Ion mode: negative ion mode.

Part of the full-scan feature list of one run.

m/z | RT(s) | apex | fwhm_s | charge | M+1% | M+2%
132.988 | 1029 | 1.0e1 | 11 | - | - | -
176.844 | 1029 | 8.1e0 | 6 | - | - | -
179.008 | 1029 | 8.1e0 | 18 | - | - | -
928.209 | 1029 | 8.1e0 | 22 | - | - | -
118.922 | 1031 | 1.6e1 | 6 | - | - | -
218.818 | 1031 | 1.1e1 | 5 | - | - | -
180.834 | 1031 | 1.0e1 | 5 | - | - | -
174.947 | 1031 | 5.1e0 | 8 | - | - | -
234.810 | 1032 | 1.7e1 | 12 | - | - | -
164.889 | 1032 | 1.1e1 | 13 | - | - | -
134.890 | 1033 | 3.1e1 | 35 | - | - | -
169.872 | 1033 | 1.8e1 | 26 | - | - | -
808.606 | 1033 | 1.6e1 | 18 | - | - | -
130.985 | 1033 | 1.5e1 | 23 | - | - | -
102.930 | 1033 | 1.3e1 | 6 | - | - | -
125.925 | 1033 | 1.1e1 | 17 | - | - | -
947.182 | 1033 | 1.0e1 | 20 | - | - | -
714.151 | 1034 | 2.8e1 | 13 | 1 | 74 | -
258.975 | 1034 | 2.6e1 | 8 | - | - | -
169.979 | 1034 | 2.2e1 | 17 | - | - | -
218.813 | 1034 | 1.3e1 | 9 | - | - | -
723.561 | 1034 | 1.0e1 | 13 | - | - | -
219.975 | 1035 | 3.5e1 | 51 | - | - | -
201.850 | 1035 | 3.1e1 | 11 | - | - | -
1001.234 | 1035 | 1.5e1 | 22 | - | - | -
142.880 | 1036 | 1.6e1 | 20 | - | - | -
763.552 | 1036 | 1.3e1 | 6 | - | - | -
398.986 | 1036 | 9.1e0 | 9 | - | - | -
197.842 | 1036 | 6.9e0 | 10 | - | - | -
693.527 | 1037 | 1.7e1 | 10 | - | - | -
178.837 | 1038 | 3.1e1 | 20 | - | - | -
927.213 | 1038 | 2.2e1 | 15 | - | - | -
805.175 | 1038 | 2.0e1 | 18 | - | - | -
180.983 | 1038 | 1.1e1 | 8 | - | - | -
168.984 | 1038 | 9.1e0 | 9 | - | - | -
694.591 | 1039 | 5.1e0 | 8 | - | - | -
169.980 | 1040 | 2.7e1 | 30 | - | - | -
146.887 | 1040 | 1.3e1 | 6 | - | - | -
176.839 | 1041 | 1.4e1 | 9 | - | - | -
159.888 | 1042 | 2.0e1 | 21 | - | - | -
682.507 | 1042 | 1.4e1 | 10 | - | - | -
309.158 | 1042 | 9.1e0 | 15 | - | - | -
166.987 | 1042 | 7.3e0 | 13 | - | - | -
134.892 | 1043 | 2.8e1 | 11 | - | - | -
353.195 | 1043 | 8.1e0 | 9 | - | - | -
667.492 | 1044 | 2.7e1 | 9 | - | - | -
646.501 | 1044 | 1.1e1 | 6 | - | - | -
164.890 | 1044 | 9.9e0 | 5 | - | - | -
132.982 | 1044 | 5.1e0 | 4 | - | - | -
447.081 | 1044 | 5.1e0 | 9 | - | - | -
759.605 | 1045 | 2.9e1 | 9 | - | - | -
167.871 | 1045 | 1.6e1 | 15 | - | - | -
1003.232 | 1045 | 1.0e1 | 6 | - | - | -
418.986 | 1045 | 1.0e1 | 8 | - | - | -
669.526 | 1045 | 8.1e0 | 13 | - | - | -
693.156 | 1045 | 6.9e0 | 14 | - | - | -
692.520 | 1046 | 2.2e1 | 10 | - | - | -
325.174 | 1046 | 1.9e1 | 11 | - | - | -
735.141 | 1046 | 1.2e1 | 9 | - | - | -
948.198 | 1046 | 1.1e1 | 9 | - | - | -
164.990 | 1046 | 6.1e0 | 7 | - | - | -
715.162 | 1047 | 1.7e1 | 14 | - | - | -
761.587 | 1047 | 1.4e1 | 5 | - | - | -
218.979 | 1047 | 1.2e1 | 11 | - | - | -
593.142 | 1048 | 2.9e1 | 19 | - | - | -
136.887 | 1048 | 1.3e1 | 6 | - | - | -
179.004 | 1048 | 9.6e0 | 8 | - | - | -
789.205 | 1049 | 1.9e1 | 7 | - | - | -
717.549 | 1049 | 9.1e0 | 7 | - | - | -
323.180 | 1049 | 7.1e0 | 8 | - | - | -
293.171 | 1050 | 3.7e1 | 7 | - | - | -
714.159 | 1050 | 3.6e1 | 20 | - | - | -
695.527 | 1050 | 3.2e1 | 17 | - | - | -
425.085 | 1050 | 1.7e1 | 10 | - | - | -
710.553 | 1050 | 1.3e1 | 11 | - | - | -
981.205 | 1050 | 1.0e1 | 6 | - | - | -
192.980 | 1051 | 5.1e0 | 6 | - | - | -
169.869 | 1052 | 2.5e1 | 14 | - | - | -
158.887 | 1052 | 1.1e1 | 10 | - | - | -
738.563 | 1052 | 6.6e0 | 10 | - | - | -
765.550 | 1052 | 6.1e0 | 6 | - | - | -
144.879 | 1053 | 2.7e1 | 27 | - | - | -
808.592 | 1053 | 1.5e1 | 7 | - | - | -
397.210 | 1053 | 8.1e0 | 5 | - | - | -
441.240 | 1054 | 2.5e1 | 27 | - | - | -
637.114 | 1054 | 1.8e1 | 9 | - | - | -
180.985 | 1054 | 1.2e1 | 7 | - | - | -
460.989 | 1054 | 7.7e0 | 6 | - | - | -
178.834 | 1055 | 2.9e1 | 16 | - | - | -
118.921 | 1055 | 1.9e1 | 24 | - | - | -
142.877 | 1055 | 1.8e1 | 4 | - | - | -
144.875 | 1056 | 1.9e1 | 8 | - | - | -
927.196 | 1056 | 1.7e1 | 10 | - | - | -
126.902 | 1056 | 1.7e1 | 17 | - | - | -
258.971 | 1057 | 2.9e1 | 22 | - | - | -
146.959 | 1058 | 1.7e1 | 8 | - | - | -
594.142 | 1058 | 1.0e1 | 6 | - | - | -
117.919 | 1059 | 3.4e1 | 15 | - | - | -
159.884 | 1059 | 1.6e1 | 8 | - | - | -
167.870 | 1060 | 3.1e1 | 12 | - | - | -
760.599 | 1060 | 2.9e1 | 29 | - | - | -
735.122 | 1060 | 2.1e1 | 10 | - | - | -
146.896 | 1060 | 1.5e1 | 16 | - | - | -
306.909 | 1060 | 1.3e1 | 5 | - | - | -
261.802 | 1060 | 1.3e1 | 5 | - | - | -
258.974 | 1061 | 2.5e1 | 8 | - | - | -
144.917 | 1062 | 3.0e1 | 11 | - | - | -
144.880 | 1062 | 2.6e1 | 6 | - | - | -
360.968 | 1062 | 2.1e1 | 8 | - | - | -
558.864 | 1062 | 2.1e1 | 5 | - | - | -
114.932 | 1062 | 1.6e1 | 10 | - | - | -
645.516 | 1062 | 1.5e1 | 8 | - | - | -
1001.211 | 1062 | 1.3e1 | 11 | - | - | -
174.950 | 1062 | 9.1e0 | 9 | - | - | -
129.969 | 1063 | 3.1e1 | 9 | - | - | -
740.821 | 1063 | 2.7e1 | 5 | - | - | -
672.828 | 1063 | 2.7e1 | 6 | - | - | -
428.952 | 1063 | 1.4e1 | 5 | - | - | -
846.791 | 1063 | 1.3e1 | 5 | - | - | -
143.890 | 1063 | 9.1e0 | 10 | - | - | -
673.841 | 1064 | 1.1e1 | 6 | - | - | -
180.970 | 1065 | 3.3e1 | 7 | - | - | -
791.182 | 1065 | 1.9e1 | 14 | - | - | -
688.811 | 1066 | 2.4e1 | 8 | - | - | -
455.761 | 1073 | 3.4e1 | 7 | - | - | -
103.917 | 1073 | 2.9e1 | 9 | - | - | -
858.416 | 1074 | 3.8e1 | 8 | - | - | -
220.820 | 1077 | 3.7e1 | 21 | - | - | -
320.743 | 1077 | 3.1e1 | 7 | - | - | -
635.520 | 1078 | 3.3e1 | 8 | - | - | -
621.536 | 1078 | 2.9e1 | 11 | - | - | -
163.883 | 1079 | 3.5e1 | 13 | - | - | -
184.881 | 1079 | 3.4e1 | 23 | - | - | -
355.707 | 1079 | 3.2e1 | 14 | - | - | -
247.803 | 1079 | 2.9e1 | 7 | - | - | -
691.459 | 1081 | 3.1e1 | 10 | - | - | -
145.892 | 1081 | 3.1e1 | 8 | - | - | -
166.886 | 1081 | 3.0e1 | 18 | - | - | -
244.847 | 1081 | 3.0e1 | 30 | - | - | -
767.410 | 1081 | 3.0e1 | 16 | - | - | -
654.483 | 1081 | 2.7e1 | 5 | - | - | -
367.703 | 1082 | 3.7e1 | 12 | - | - | -
332.751 | 1082 | 3.4e1 | 9 | - | - | -
189.883 | 1082 | 3.3e1 | 10 | - | - | -
544.580 | 1082 | 3.3e1 | 8 | - | - | -
616.524 | 1082 | 3.2e1 | 7 | - | - | -
583.533 | 1083 | 3.5e1 | 13 | - | - | -
694.480 | 1083 | 3.4e1 | 12 | - | - | -
577.552 | 1083 | 3.2e1 | 7 | - | - | -
655.487 | 1084 | 3.6e1 | 7 | - | - | -
632.535 | 1084 | 3.6e1 | 9 | - | - | -
775.404 | 1084 | 3.4e1 | 9 | - | - | -
849.367 | 1084 | 2.8e1 | 8 | - | - | -
493.629 | 1084 | 2.6e1 | 7 | - | - | -
695.463 | 1085 | 3.1e1 | 6 | - | - | -
543.589 | 1085 | 2.4e1 | 10 | - | - | -
692.467 | 1086 | 3.5e1 | 11 | - | - | -
678.497 | 1086 | 3.3e1 | 8 | - | - | -
649.506 | 1086 | 3.3e1 | 7 | - | - | -
620.525 | 1086 | 3.3e1 | 10 | - | - | -
658.495 | 1088 | 3.1e1 | 8 | - | - | -
214.821 | 1089 | 2.1e1 | 29 | - | - | -
394.817 | 1090 | 3.0e1 | 7 | - | - | -
679.462 | 1090 | 2.1e1 | 5 | - | - | -
392.811 | 1092 | 3.0e1 | 12 | - | - | -
163.887 | 1092 | 2.6e1 | 12 | - | - | -
744.470 | 1092 | 2.5e1 | 7 | - | - | -
406.699 | 1095 | 2.6e1 | 8 | - | - | -
192.878 | 1095 | 1.6e1 | 11 | - | - | -
440.672 | 1096 | 2.9e1 | 13 | - | - | -
433.638 | 1096 | 2.7e1 | 8 | - | - | -
432.642 | 1096 | 2.4e1 | 9 | - | - | -
189.879 | 1096 | 1.7e1 | 7 | - | - | -
660.486 | 1097 | 2.9e1 | 10 | - | - | -
633.573 | 1097 | 2.6e1 | 9 | - | - | -
246.848 | 1097 | 2.6e1 | 11 | - | - | -
724.456 | 1097 | 1.9e1 | 10 | - | - | -
504.590 | 1098 | 3.1e1 | 6 | - | - | -
145.893 | 1098 | 2.1e1 | 12 | - | - | -
402.697 | 1099 | 3.6e1 | 11 | - | - | -
579.560 | 1099 | 2.6e1 | 7 | - | - | -
396.813 | 1099 | 2.3e1 | 16 | - | - | -
270.784 | 1099 | 2.3e1 | 13 | - | - | -
393.819 | 1100 | 2.5e1 | 6 | - | - | -
394.815 | 1100 | 2.5e1 | 8 | - | - | -
600.574 | 1100 | 2.2e1 | 8 | - | - | -
542.720 | 1100 | 1.8e1 | 7 | - | - | -
392.816 | 1101 | 2.7e1 | 5 | - | - | -
434.662 | 1101 | 2.7e1 | 6 | - | - | -
102.940 | 1101 | 2.5e1 | 7 | - | - | -
500.591 | 1101 | 2.5e1 | 8 | - | - | -
219.822 | 1101 | 2.4e1 | 9 | - | - | -
340.846 | 1101 | 1.5e1 | 9 | - | - | -
404.695 | 1102 | 3.1e1 | 5 | - | - | -
502.594 | 1102 | 2.7e1 | 14 | - | - | -
646.512 | 1102 | 1.9e1 | 11 | - | - | -
143.891 | 1103 | 3.4e1 | 9 | - | - | -
218.822 | 1103 | 2.2e1 | 6 | - | - | -
163.883 | 1104 | 2.2e1 | 18 | - | - | -
217.817 | 1104 | 2.0e1 | 13 | - | - | -
